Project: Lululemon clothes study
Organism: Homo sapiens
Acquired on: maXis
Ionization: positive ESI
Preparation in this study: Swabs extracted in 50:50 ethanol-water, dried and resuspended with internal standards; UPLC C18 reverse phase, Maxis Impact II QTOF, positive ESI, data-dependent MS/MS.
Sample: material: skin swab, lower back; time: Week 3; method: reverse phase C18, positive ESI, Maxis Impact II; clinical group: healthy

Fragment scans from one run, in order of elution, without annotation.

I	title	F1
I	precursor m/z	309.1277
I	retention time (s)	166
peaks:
85.0286 / 82
102.0908 / 68
123.1133 / 126
136.0769 / 71
181.0457 / 91
193.1412 / 139
201.0926 / 107
215.0954 / 87
233.1621 / 84
244.1725 / 87
264.1384 / 75
278.1229 / 84
293.1121 / 71
293.1411 / 80
298.0801 / 110
307.1181 / 73
307.2048 / 75
309.1300 / 1000

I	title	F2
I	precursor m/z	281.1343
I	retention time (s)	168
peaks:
96.0481 / 125
99.0455 / 125
113.0570 / 425
123.0421 / 238
139.0329 / 125
149.1322 / 132
153.0190 / 128
165.0860 / 128
167.1072 / 117
185.0957 / 114
186.0724 / 128
207.1015 / 132
216.1104 / 154
238.1147 / 117
253.1127 / 125
263.1462 / 267
265.1442 / 143
281.1371 / 1000

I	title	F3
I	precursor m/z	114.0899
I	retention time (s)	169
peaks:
113.0596 / 851
113.9568 / 102
114.0626 / 500
114.0903 / 1000

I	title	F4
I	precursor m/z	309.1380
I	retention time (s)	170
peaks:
109.1011 / 123
121.0299 / 177
123.0517 / 148
131.0828 / 144
158.1158 / 136
159.0789 / 169
169.1214 / 128
171.1136 / 128
173.0939 / 136
175.1331 / 123
177.1365 / 165
180.0747 / 136
236.0818 / 152
257.1590 / 128
259.0819 / 165
265.1206 / 144
267.0665 / 128
309.1366 / 1000

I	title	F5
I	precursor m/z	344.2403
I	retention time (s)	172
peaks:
81.0368 / 40
97.0310 / 54
127.0367 / 40
130.1210 / 78
145.0471 / 53
163.0764 / 67
173.0782 / 53
181.0487 / 1000
182.0533 / 122
185.1636 / 54
193.0497 / 105
199.0586 / 190
212.0632 / 38
249.1427 / 50
325.0887 / 148
326.0973 / 40
327.2150 / 45
344.2429 / 323

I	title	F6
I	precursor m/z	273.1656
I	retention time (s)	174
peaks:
85.0376 / 94
113.0593 / 91
125.1013 / 101
151.0399 / 104
153.0880 / 178
158.9758 / 88
175.1092 / 88
178.1768 / 98
195.0948 / 125
201.0872 / 98
227.1022 / 91
230.1405 / 88
232.0690 / 118
237.1078 / 145
237.1599 / 88
243.1004 / 108
254.1117 / 108
273.1683 / 1000

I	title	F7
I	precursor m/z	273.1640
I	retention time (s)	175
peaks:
83.0842 / 211
85.0381 / 183
155.1100 / 232
157.1005 / 204
158.8426 / 211
174.0986 / 218
176.0749 / 190
177.0911 / 211
208.9971 / 345
211.1041 / 204
213.1605 / 211
224.0363 / 183
228.9635 / 246
250.1367 / 204
254.1674 / 197
255.2047 / 190
271.1102 / 225
273.1653 / 1000

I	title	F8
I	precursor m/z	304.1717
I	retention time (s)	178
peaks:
113.0606 / 1000
113.0891 / 198
115.0779 / 222
137.0630 / 216
143.0928 / 247
143.1119 / 198
151.0406 / 191
181.0462 / 309
183.0913 / 222
189.1331 / 216
205.1233 / 302
210.0671 / 364
245.1450 / 198
260.1506 / 204
267.1935 / 265
283.0607 / 228
283.1009 / 247
285.2024 / 216

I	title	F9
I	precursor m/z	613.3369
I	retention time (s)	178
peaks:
134.0683 / 229
159.1091 / 242
241.0773 / 261
267.1570 / 399
307.1259 / 255
309.1433 / 412
367.1670 / 340
367.2127 / 340
368.2247 / 248
369.1539 / 235
369.2274 / 1000
370.1800 / 288
381.1883 / 320
397.2052 / 288
435.1906 / 248
453.2126 / 274
543.3113 / 235
613.3398 / 608

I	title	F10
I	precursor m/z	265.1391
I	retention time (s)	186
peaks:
99.0793 / 49
101.0214 / 58
115.0757 / 51
173.0591 / 82
197.1196 / 76
201.1326 / 55
205.0836 / 109
207.1360 / 60
209.0867 / 60
209.1158 / 96
211.0871 / 49
212.9807 / 49
217.0823 / 67
223.1054 / 64
231.1510 / 94
249.1135 / 49
249.1483 / 85
265.1397 / 1000

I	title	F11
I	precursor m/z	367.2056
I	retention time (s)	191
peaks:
86.0936 / 181
107.0485 / 250
115.0737 / 134
162.0593 / 153
167.0818 / 153
223.1376 / 171
227.0966 / 153
268.0994 / 144
279.0511 / 144
287.1649 / 139
313.1371 / 139
333.1791 / 157
339.0829 / 181
349.2009 / 190
352.1178 / 144
365.1956 / 616
365.2729 / 139
367.2078 / 1000

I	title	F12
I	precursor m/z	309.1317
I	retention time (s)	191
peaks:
99.0436 / 70
99.0792 / 41
101.0254 / 47
113.0605 / 170
121.0381 / 85
153.0954 / 44
203.0349 / 39
211.0928 / 39
242.1265 / 39
244.1014 / 43
245.0294 / 44
263.1062 / 41
273.1261 / 122
289.2759 / 51
291.1332 / 1000
292.1037 / 50
292.1360 / 252
307.1527 / 141
